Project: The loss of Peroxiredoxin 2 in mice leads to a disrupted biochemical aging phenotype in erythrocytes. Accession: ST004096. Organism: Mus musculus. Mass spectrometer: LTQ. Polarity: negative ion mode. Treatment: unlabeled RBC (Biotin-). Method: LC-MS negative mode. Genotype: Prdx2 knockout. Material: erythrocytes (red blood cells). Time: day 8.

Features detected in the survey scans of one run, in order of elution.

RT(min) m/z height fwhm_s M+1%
0.61 685.8 3.2e3 2 -
0.61 597.9 2.8e3 2 -
0.61 478.6 2.6e3 2 -
0.61 758.7 2.4e3 3 -
0.61 749.8 2.2e3 3 -
0.61 717.5 2.1e3 3 -
0.61 691.5 1.9e3 3 -
0.61 272.3 1.7e3 2 -
0.61 316.5 1.7e3 4 -
0.61 554.8 1.4e3 6 -
0.61 852.0 1.4e3 2 -
0.61 603.7 1.5e4 2 24
0.61 252.6 1.4e4 2 -
0.61 701.5 9.8e3 2 -
0.61 176.6 8.8e3 3 -
0.61 650.5 8.6e3 2 -
0.61 799.0 3.7e3 2 -
0.61 647.1 3.7e3 2 -
0.61 799.5 3.3e3 3 -
0.61 686.5 2.8e3 3 -
0.61 340.7 2.8e3 2 -
0.61 888.9 2.5e3 2 -
0.61 442.3 2.2e3 4 -
0.61 748.6 2.0e3 3 -
0.61 703.6 1.9e3 3 -
0.61 682.7 1.8e3 3 -
0.61 351.1 1.7e3 2 -
0.61 415.0 1.5e3 4 -
0.62 629.7 5.5e3 3 -
0.62 355.1 4.4e3 2 -
0.62 174.1 4.2e3 5 -
0.62 659.9 3.5e3 3 -
0.62 759.9 3.0e3 1 -
0.62 793.9 2.3e3 2 -
0.62 721.0 2.3e3 4 -
0.62 522.9 2.2e3 3 -
0.62 733.6 1.7e3 3 -
0.62 635.8 1.6e3 3 -
0.63 341.8 1.2e4 2 -
0.63 282.2 1.0e4 3 -
0.63 333.6 4.0e3 2 -
0.63 549.9 3.8e3 3 37
0.63 336.0 3.5e3 3 -
0.63 794.6 3.1e3 1 -
0.63 452.8 3.1e3 2 -
0.63 358.0 2.9e3 1 -
0.63 523.6 2.8e3 2 -
0.63 180.2 2.8e3 3 -
0.63 280.2 2.4e3 3 -
0.63 156.3 2.3e3 10 -
0.63 330.7 2.2e3 3 -
0.63 746.6 2.1e3 2 -
0.63 649.5 2.1e3 3 -
0.63 662.0 1.9e3 2 -
0.63 727.1 1.7e3 1 -
0.63 560.6 1.6e3 4 -
0.63 855.9 1.6e3 3 -
0.63 818.7 1.6e3 2 -
0.64 335.2 3.1e3 2 -
0.64 659.5 2.1e3 3 -
0.64 427.0 2.0e3 3 -
0.64 295.7 1.8e3 3 -
0.64 260.0 1.8e3 3 -
0.64 368.8 5.5e3 2 -
0.64 297.1 2.8e3 3 -
0.64 273.1 2.4e3 2 -
0.64 405.9 2.3e3 5 -
0.64 443.2 2.0e3 4 -
0.65 327.1 1.4e4 2 -
0.65 165.1 1.4e4 4 -
0.65 170.0 1.3e4 2 -
0.65 291.1 8.1e3 3 -
0.65 176.1 6.3e3 5 -
0.65 315.9 5.1e3 2 -
0.65 258.0 4.0e3 3 -
0.66 301.6 1.1e4 3 -
0.66 434.9 9.9e3 2 -
0.66 349.3 2.7e3 2 -
0.66 178.1 2.6e3 5 -
0.66 324.0 1.8e3 3 -
0.66 148.1 1.3e4 7 -
0.66 190.0 1.2e4 1 -
0.66 357.8 1.1e4 3 -
0.66 358.8 1.1e4 2 -
0.67 300.8 1.6e4 2 -
0.67 457.9 1.4e4 4 -
0.68 405.8 1.5e4 4 -
0.68 663.6 1.4e4 5 -
0.68 690.4 1.4e4 3 -
0.68 314.7 1.3e4 1 -
0.68 714.5 1.3e4 2 -
0.68 420.6 1.3e4 3 -
0.68 242.9 1.2e4 5 -
0.68 470.5 1.2e4 2 -
0.68 380.6 1.1e4 3 -
0.68 348.6 8.7e3 2 -
0.68 476.7 1.6e4 6 -
0.68 645.6 1.5e4 4 -
0.68 489.5 1.5e4 2 -
0.68 725.2 1.5e4 5 -
0.68 830.6 1.4e4 2 -
0.68 419.0 1.4e4 5 -
0.68 374.8 1.4e4 2 -
0.68 262.9 1.4e4 5 -
0.68 723.3 1.3e4 5 -
0.68 730.7 1.3e4 5 -
0.68 751.9 1.3e4 2 -
0.68 851.1 1.3e4 5 -
0.68 392.7 1.2e4 5 -
0.68 104.2 1.2e4 3 -
0.68 312.0 1.1e4 5 -
0.68 715.5 1.0e4 4 -
0.69 685.3 1.6e4 5 -
0.69 647.3 1.6e4 5 -
0.69 521.7 1.5e4 4 -
0.69 484.6 1.5e4 5 -
0.69 628.1 1.5e4 2 -
0.69 701.5 1.5e4 3 -
0.69 651.2 1.5e4 2 -
0.69 467.8 1.4e4 4 -
0.69 729.5 1.4e4 4 -
0.69 397.8 1.4e4 4 -
0.69 745.4 1.4e4 3 -
0.69 454.7 1.4e4 3 -
0.69 580.4 1.3e4 5 -
0.69 483.6 1.3e4 2 -
0.69 159.1 1.2e4 7 -
0.69 560.2 1.2e4 3 -
0.69 783.3 1.2e4 3 -
0.69 856.3 1.2e4 3 -
0.69 546.2 1.1e4 2 -
0.69 888.9 1.0e4 5 -
0.69 943.8 1.0e4 4 -
0.69 813.7 9.9e3 4 -
0.69 436.6 9.9e3 4 -
0.69 886.1 9.7e3 5 -
0.69 401.7 9.6e3 2 -
0.69 116.2 8.3e3 5 -
0.69 545.3 8.1e3 2 -
0.70 417.8 1.5e4 4 -
0.70 805.6 1.5e4 4 -
0.70 561.4 1.5e4 4 -
0.70 776.9 1.4e4 4 -
0.70 253.2 1.4e4 4 -
0.70 779.7 1.4e4 3 -
0.70 521.4 1.4e4 4 -
0.70 689.4 1.4e4 3 -
0.70 558.6 1.4e4 4 -
0.70 929.0 1.3e4 4 -
0.70 492.8 1.3e4 4 -
0.70 756.8 1.3e4 2 -
0.70 345.9 1.2e4 3 -
0.70 728.6 1.1e4 3 -
0.70 698.9 1.1e4 2 -
0.70 755.0 1.1e4 6 -
0.70 843.2 1.1e4 4 -
0.70 773.9 1.0e4 3 -
0.70 801.1 1.0e4 3 -
0.70 814.6 9.4e3 5 -
0.70 824.0 9.1e3 3 -
0.70 175.0 8.9e3 2 -
0.70 749.4 1.6e4 5 65
0.70 761.9 1.5e4 3 -
0.70 589.4 1.5e4 4 -
0.70 687.6 1.4e4 5 -
0.70 810.8 1.3e4 3 -
0.70 816.8 1.2e4 3 -
0.70 923.8 1.2e4 3 -
0.70 793.6 1.2e4 3 -
0.70 652.0 1.2e4 3 -
0.70 770.6 1.1e4 5 -
0.70 794.6 1.1e4 4 -
0.70 933.6 1.0e4 3 -
0.70 489.9 9.0e3 3 -
0.70 337.9 8.9e3 5 -
0.70 850.2 7.9e3 3 -
0.71 725.8 1.6e4 3 -
0.71 758.2 1.5e4 4 -
0.71 797.1 1.4e4 2 -
0.71 750.9 1.3e4 5 -
0.71 674.1 1.3e4 3 -
0.71 603.1 1.2e4 3 -
0.71 168.2 1.2e4 3 -
0.71 829.2 1.2e4 2 -
0.71 789.4 1.1e4 4 -
0.71 549.6 1.1e4 3 -
0.71 208.1 1.0e4 5 -
0.71 477.0 1.0e4 3 -
0.71 802.0 9.4e3 4 -
0.71 792.9 8.9e3 3 -
0.71 284.2 8.6e3 3 -
0.72 513.0 1.5e4 3 -
0.72 598.7 1.5e4 3 -
0.72 568.8 1.4e4 5 -
0.72 840.2 1.3e4 3 -
0.72 808.5 1.3e4 3 -
0.72 739.3 1.3e4 5 -
0.72 719.9 1.3e4 3 -
0.72 133.2 1.3e4 7 -
0.72 679.6 1.2e4 5 -
0.72 680.5 1.2e4 5 -
0.72 502.0 1.2e4 3 -
0.72 753.7 1.2e4 3 -
0.72 500.1 1.1e4 3 -
0.72 744.8 1.1e4 3 -
0.72 564.3 1.1e4 3 -
0.72 614.1 1.1e4 5 -
0.72 511.0 1.0e4 8 -
0.72 641.8 1.0e4 3 -
0.72 443.7 1.0e4 6 -
0.72 815.6 1.0e4 4 -
0.73 511.9 1.4e4 4 -
0.73 504.8 1.3e4 4 -
0.73 599.8 1.3e4 5 -
0.73 778.0 1.2e4 5 -
0.73 773.0 1.2e4 3 -
0.73 274.1 1.2e4 1 -
0.73 331.8 1.1e4 3 -
0.73 225.3 9.9e3 3 -
0.73 606.9 9.8e3 3 -
0.73 741.9 8.0e3 3 -
0.73 527.1 7.9e3 3 -
0.73 536.1 1.5e4 2 -
0.73 705.1 1.4e4 2 -
0.73 636.2 1.2e4 2 -
0.73 539.8 1.1e4 3 -
0.73 742.8 1.1e4 2 -
0.73 843.8 1.0e4 3 -
0.73 444.8 1.0e4 3 -
0.73 283.5 9.6e3 3 -
0.73 712.5 9.3e3 3 -
0.73 431.0 7.9e3 3 -
0.73 881.5 7.6e3 3 -
0.73 528.9 6.6e3 2 -
0.73 360.0 5.8e3 4 -
0.74 465.2 1.0e4 3 -
0.74 759.3 1.0e4 3 -
0.74 360.8 9.3e3 3 -
0.75 249.1 1.3e4 3 -
0.75 384.8 6.7e3 3 -
0.75 817.9 5.7e3 2 -
0.75 340.9 1.2e4 2 -
0.75 155.2 5.6e3 6 -
0.75 335.8 4.7e3 2 -
0.75 559.9 3.1e3 1 -
0.76 341.9 7.7e3 2 -
0.76 108.1 6.9e3 41 -
0.76 304.2 5.2e3 2 -
0.76 338.8 4.3e3 3 -
0.76 542.1 3.8e3 2 -
0.76 577.9 3.7e3 2 -
0.76 447.7 3.6e3 3 -
0.76 757.8 1.9e3 3 -
0.77 409.2 1.1e4 2 -
0.77 479.8 1.1e4 4 -
0.77 220.1 7.8e3 3 -
0.77 377.1 6.5e3 3 -
0.77 214.2 5.8e3 5 -
0.77 363.9 3.5e3 2 -
0.77 351.0 3.4e3 1 -
0.77 551.5 2.9e3 2 -
0.77 204.1 1.9e3 7 -
0.77 421.8 1.9e3 2 -
0.77 365.0 1.7e3 2 -
0.77 368.0 1.2e4 3 -
0.77 384.0 5.6e3 3 -
0.77 492.9 2.8e3 4 -
0.77 389.9 2.4e3 2 -
0.77 194.1 1.7e3 4 -
0.77 293.4 1.5e3 2 -
0.77 538.3 1.5e3 3 -
0.77 300.2 1.4e3 3 -
0.77 633.1 1.4e3 2 -
0.78 114.2 1.4e4 3 -
0.78 207.2 1.1e4 4 -
0.78 353.2 4.4e3 3 -
0.78 191.9 4.1e3 4 -
0.78 401.1 4.1e3 3 37
0.78 176.0 2.9e3 3 -
0.78 218.3 2.7e3 4 -
0.78 301.0 2.7e3 5 -
0.78 326.3 1.8e3 6 -
0.78 302.1 1.4e3 4 -
0.79 225.2 8.4e3 2 -
0.79 191.1 4.3e3 2 -
0.80 501.3 7.3e3 3 -
0.80 164.1 6.7e3 5 -
0.80 273.1 4.4e3 5 -
0.80 140.2 2.9e3 13 -
0.80 305.1 2.7e3 3 -
0.80 193.1 1.8e3 19 -
0.80 363.4 1.6e3 5 -
0.80 196.2 4.4e3 4 -
0.81 286.9 2.9e3 3 -
0.81 325.9 1.9e3 4 -
0.81 425.4 1.8e3 3 -
0.81 473.1 1.7e3 2 -
0.82 230.0 1.3e4 3 -
0.82 457.1 1.0e4 2 -
0.82 273.9 8.2e3 3 -
0.82 311.2 4.6e3 3 -
0.82 416.0 1.8e3 3 -
0.82 333.6 1.7e3 5 -
0.82 316.1 1.4e3 5 -
0.83 311.9 1.3e4 3 21
0.83 264.0 4.3e3 5 -
0.83 265.1 2.7e3 3 -
0.83 266.1 2.5e3 4 -
0.83 327.1 2.1e3 5 -
0.83 175.0 1.1e4 2 -
0.83 275.9 3.4e3 3 -
0.84 320.9 1.4e3 4 -
0.86 295.3 1.7e3 16 -
0.87 316.6 1.9e3 13 -
0.87 643.0 1.8e3 3 -
0.88 150.3 1.5e4 15 -
0.89 410.1 2.1e3 2 -
0.90 204.5 1.7e3 3 -
0.92 116.2 6.8e3 5 -
0.92 543.8 2.2e3 7 35
0.93 536.2 3.4e3 2 26
0.94 267.2 2.9e3 7 -
0.94 358.0 2.1e3 3 -
0.94 300.3 1.5e3 2 -
0.95 201.9 4.2e3 3 -
0.95 347.8 3.6e3 3 -
0.95 224.0 3.3e3 3 -
0.95 466.8 2.6e3 2 -
0.95 198.2 2.5e3 6 -
0.95 247.3 2.1e3 4 -
0.95 296.2 1.8e3 7 -
0.95 234.9 1.7e3 8 -
0.95 247.9 7.5e3 2 -
0.95 249.0 2.4e3 3 -
0.95 204.0 2.1e3 3 -
0.96 263.2 8.0e3 4 -
0.96 363.7 3.3e3 5 -
0.96 220.1 1.5e3 4 -
0.97 220.4 1.5e3 3 -
0.98 285.3 1.8e3 5 -
0.98 338.6 1.4e3 11 -
0.98 372.4 1.4e3 4 -
1.01 434.1 3.1e3 5 -
1.02 320.3 5.3e3 2 19
1.02 160.2 2.4e3 7 -
1.02 328.7 2.1e3 5 -
1.04 142.1 2.5e3 4 -
1.04 224.1 4.2e3 2 -
1.04 200.1 3.0e3 4 -
1.04 274.7 1.7e3 4 -
1.05 216.2 1.6e3 19 -
1.06 327.2 1.4e3 14 -
1.09 201.1 4.3e3 7 -
1.10 338.1 4.3e3 4 -
1.10 212.1 3.3e3 7 -
1.10 196.1 2.7e3 8 -
1.10 239.1 1.9e3 3 -
1.10 302.0 1.9e3 5 -
1.10 259.0 1.6e3 10 -
1.10 340.2 1.4e3 2 -
1.11 302.9 1.4e4 2 15
1.11 167.1 6.2e3 4 -
1.11 325.1 3.3e3 4 -
1.11 251.1 2.0e3 4 -
1.12 234.5 3.0e3 4 -
1.12 341.2 2.6e3 2 -
1.12 423.0 2.2e3 3 30
1.12 265.0 1.8e3 3 -
1.13 148.2 8.0e3 4 -
1.13 235.0 3.0e3 4 -
1.13 339.2 1.7e3 3 -
1.13 210.0 1.6e3 3 -
1.13 300.2 1.4e3 3 -
1.13 301.0 1.7e3 7 -
1.13 247.0 1.5e3 9 -
1.18 330.1 1.5e3 6 -
1.19 144.3 6.2e3 19 -
1.19 364.2 2.7e3 5 36
1.20 300.6 1.9e3 4 -
1.22 293.1 1.7e3 2 -
1.22 330.6 2.2e3 8 -
1.22 325.1 1.5e3 4 -
1.23 535.2 2.1e3 3 -
1.24 301.1 1.6e3 7 -
1.25 180.1 9.0e3 2 -
1.25 373.1 2.0e3 3 40
1.25 302.1 1.6e3 3 -
1.25 447.1 1.5e3 3 -
1.26 244.8 3.2e3 5 -
1.26 566.1 1.4e3 4 -
1.27 236.1 6.0e3 2 -
1.27 242.2 6.0e3 2 -
1.27 326.2 2.9e3 3 -
1.28 229.9 1.4e4 4 -
1.28 181.1 5.6e3 3 -
1.28 214.2 4.3e3 7 -
1.28 160.2 2.2e3 7 -
1.28 359.2 1.4e3 3 -
1.29 396.7 2.9e3 3 32
1.29 156.3 2.3e3 8 -
